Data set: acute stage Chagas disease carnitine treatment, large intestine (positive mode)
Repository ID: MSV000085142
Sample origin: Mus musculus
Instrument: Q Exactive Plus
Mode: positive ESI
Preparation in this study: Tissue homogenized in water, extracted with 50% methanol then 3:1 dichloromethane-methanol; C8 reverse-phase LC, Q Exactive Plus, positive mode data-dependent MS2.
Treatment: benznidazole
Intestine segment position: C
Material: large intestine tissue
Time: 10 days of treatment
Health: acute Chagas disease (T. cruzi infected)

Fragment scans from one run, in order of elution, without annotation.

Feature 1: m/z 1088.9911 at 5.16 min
86.0968 6
184.0728 10
292.2990 6
1086.9810 29
1088.9896 999

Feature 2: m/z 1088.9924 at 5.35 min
86.0969 6
184.0735 12
1086.9839 34
1088.9901 999
